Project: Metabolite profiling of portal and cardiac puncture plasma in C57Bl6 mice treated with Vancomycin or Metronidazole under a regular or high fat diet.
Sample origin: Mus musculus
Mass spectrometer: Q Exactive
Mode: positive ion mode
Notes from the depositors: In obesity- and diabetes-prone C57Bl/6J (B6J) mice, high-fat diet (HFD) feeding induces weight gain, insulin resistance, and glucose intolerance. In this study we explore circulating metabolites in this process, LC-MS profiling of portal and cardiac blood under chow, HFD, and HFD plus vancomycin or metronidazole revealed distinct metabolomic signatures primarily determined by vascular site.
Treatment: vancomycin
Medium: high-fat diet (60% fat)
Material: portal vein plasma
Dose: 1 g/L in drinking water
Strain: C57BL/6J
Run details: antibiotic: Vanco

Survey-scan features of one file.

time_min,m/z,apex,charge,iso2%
9.11,79.021,4.9e6,-,-
9.14,74.096,9.7e6,-,-
9.15,74.096,1.0e7,-,-
9.16,167.012,4.3e6,-,-
9.16,74.096,1.0e7,-,-
9.17,79.021,4.7e6,-,-
9.19,74.096,1.0e7,1,-
9.19,79.021,4.7e6,-,-
9.20,161.139,3.0e6,1,-
9.22,79.021,4.7e6,-,-
9.23,175.118,5.0e6,-,-
9.24,74.096,9.7e6,-,-
9.25,74.096,1.0e7,-,-
9.27,292.195,4.4e6,1,1
9.28,140.105,6.2e6,1,-
9.30,175.118,7.0e7,1,-
9.32,74.096,9.7e6,-,-
9.33,74.096,1.0e7,-,-
9.35,156.076,2.7e7,1,-
9.35,118.085,4.6e6,-,-
9.36,79.021,4.4e6,-,-
9.37,74.096,1.0e7,1,-
9.38,79.021,4.3e6,-,-
9.40,74.096,9.5e6,1,-
9.41,74.096,1.0e7,1,-
9.42,133.096,5.4e6,-,-
9.43,74.096,1.0e7,-,-
9.49,189.133,6.2e6,1,-
9.50,175.118,6.2e6,-,-
9.50,133.096,5.6e6,1,-
9.53,147.112,2.1e8,1,-
9.53,130.086,4.6e7,1,-
9.53,74.096,1.1e7,-,-
9.53,169.094,8.4e6,1,-
9.53,79.021,5.4e6,-,-
9.53,131.089,3.0e6,1,-
9.55,229.153,5.8e6,1,-
9.55,175.118,4.2e6,-,-
9.56,79.021,4.6e6,-,-
9.58,74.096,9.8e6,1,-
9.64,79.021,4.5e6,-,-
9.66,126.102,4.7e6,1,-
9.66,79.021,4.2e6,-,-
9.66,79.021,4.4e6,-,-
9.69,265.110,3.0e6,1,4
9.69,79.021,4.3e6,-,-
9.74,74.096,9.6e6,-,-
9.75,74.096,9.6e6,-,-
9.77,74.096,9.6e6,1,-
9.77,79.021,4.1e6,-,-
9.78,79.021,4.3e6,-,-
9.79,161.127,3.5e6,-,-
9.81,161.127,5.0e6,1,-
9.82,74.096,9.9e6,1,-
9.84,203.149,1.6e7,1,-
9.88,188.175,1.1e7,1,-
9.88,74.096,9.6e6,1,-
9.92,79.021,4.0e6,-,-
9.93,79.021,4.1e6,-,-
9.97,170.091,5.2e6,-,-
9.99,170.091,5.9e6,-,-
10.00,79.021,3.7e6,-,-
10.01,74.096,9.4e6,1,-
10.01,170.091,6.2e6,1,1
10.03,79.021,4.1e6,-,-
10.03,74.096,9.6e6,1,-
10.04,79.021,4.0e6,-,-
10.07,79.021,3.9e6,-,-
10.09,74.096,9.4e6,1,-
10.17,74.096,9.7e6,1,-
10.17,79.021,4.0e6,-,-
10.20,74.096,9.6e6,1,-
10.22,79.021,3.8e6,-,-
10.28,79.021,3.9e6,-,-
10.30,79.021,3.7e6,-,-
10.33,74.096,9.7e6,-,-
10.33,79.021,3.8e6,-,-
10.35,229.153,3.5e6,1,1
10.36,74.096,9.0e6,1,-
10.37,175.143,4.4e6,1,-
10.37,79.021,3.9e6,-,-
10.41,74.096,9.5e6,-,-
10.41,79.021,3.9e6,-,-
10.46,79.021,3.7e6,-,-
10.47,74.096,9.5e6,-,-
10.50,79.021,3.8e6,-,-
10.58,79.021,3.8e6,-,-
10.58,74.096,9.1e6,-,-
10.61,258.108,2.0e7,1,1
10.61,280.090,3.1e6,1,1
10.62,79.021,3.5e6,-,-
10.64,79.021,3.7e6,-,-
10.66,79.021,3.5e6,-,-
10.67,74.096,9.5e6,1,-
10.68,79.021,3.8e6,-,-
10.70,74.096,8.3e6,-,-
10.73,74.096,9.1e6,-,-
10.79,74.096,9.1e6,-,-
10.79,79.021,3.7e6,-,-
10.81,74.096,9.1e6,1,-
10.85,79.021,3.5e6,-,-
10.89,79.021,3.8e6,-,-
10.89,74.096,9.0e6,-,-
10.91,74.096,8.3e6,-,-
10.92,74.096,9.1e6,1,-
10.95,79.021,3.7e6,-,-
10.95,74.096,9.1e6,1,-
10.97,74.096,9.1e6,-,-
10.98,74.096,8.9e6,1,-
11.02,74.096,8.9e6,-,-
11.05,74.096,8.9e6,1,-
11.08,74.096,9.1e6,-,-
11.09,79.021,3.5e6,-,-
11.13,74.096,9.6e6,-,-
11.14,79.021,3.7e6,-,-
11.17,184.072,3.5e6,1,1
11.19,74.096,9.0e6,-,-
11.23,79.021,3.2e6,-,-
11.25,79.021,3.2e6,-,-
11.29,74.096,9.1e6,-,-
11.30,79.021,3.3e6,-,-
11.33,189.159,2.8e7,1,-
11.34,74.096,8.4e6,-,-
11.36,74.096,9.6e6,-,-
11.36,79.021,3.8e6,-,-
11.39,74.096,8.9e6,1,-
11.42,74.096,9.1e6,1,-
11.44,74.096,9.3e6,-,-
11.45,182.984,3.8e6,1,-
11.46,74.096,8.6e6,-,-
11.47,79.021,3.5e6,-,-
11.49,79.021,3.3e6,-,-
11.51,74.096,9.0e6,-,-
11.51,79.021,3.4e6,-,-
11.52,74.096,8.8e6,1,-
11.58,74.096,9.0e6,1,-
11.60,74.096,7.9e6,-,-
11.61,79.021,3.5e6,-,-
11.62,74.096,9.0e6,-,-
11.66,74.096,8.8e6,-,-
11.68,79.021,3.4e6,-,-
11.71,74.096,8.5e6,-,-
11.76,74.096,8.7e6,-,-
11.76,79.021,3.3e6,-,-
11.82,74.096,9.1e6,1,-
11.88,79.021,3.4e6,-,-
11.90,74.096,8.8e6,1,-
11.94,79.021,3.2e6,-,-
11.95,74.096,8.7e6,-,-
11.99,74.096,9.1e6,1,-
12.01,74.096,8.7e6,-,-
12.05,74.096,8.3e6,-,-
12.07,74.096,8.8e6,1,-
12.08,79.021,3.1e6,-,-
12.09,74.096,8.7e6,1,-
12.10,74.096,8.5e6,-,-
12.11,79.021,3.4e6,-,-
12.12,74.096,8.7e6,-,-
12.18,74.096,8.4e6,1,-
12.18,79.021,3.2e6,-,-
12.21,74.096,8.2e6,-,-
12.24,74.096,8.4e6,-,-
12.26,74.096,8.4e6,1,-
12.28,79.021,3.0e6,-,-
12.29,74.096,8.5e6,1,-
12.30,79.021,3.3e6,-,-
12.43,74.096,8.5e6,-,-
12.45,74.096,8.0e6,-,-
12.48,79.021,3.2e6,-,-
12.48,74.096,8.5e6,-,-
12.51,74.096,8.0e6,-,-
12.53,74.096,8.3e6,-,-
12.62,74.096,8.1e6,-,-
12.64,74.096,8.7e6,-,-
12.64,79.021,3.2e6,-,-
12.68,74.096,8.4e6,1,-
12.68,79.021,3.1e6,-,-
12.71,74.096,8.5e6,1,-
12.71,79.021,3.1e6,-,-
12.72,79.021,3.2e6,-,-
12.77,74.096,8.4e6,1,-
12.77,79.021,3.1e6,-,-
12.78,74.096,7.4e6,-,-
12.80,74.096,8.0e6,-,-
12.83,74.096,7.8e6,-,-
12.86,79.021,3.0e6,-,-
12.90,74.096,8.2e6,-,-
12.91,74.096,8.0e6,1,-
12.96,79.021,3.1e6,-,-
12.98,74.096,8.2e6,1,-
13.01,74.096,7.9e6,-,-
13.02,79.021,3.1e6,-,-
13.06,74.096,8.1e6,-,-
13.11,74.096,8.3e6,-,-
13.12,79.021,3.1e6,-,-
13.14,74.096,8.5e6,1,-
13.22,74.096,7.6e6,-,-
13.22,74.096,8.2e6,-,-
13.22,79.021,3.0e6,-,-
13.27,74.096,8.3e6,1,-
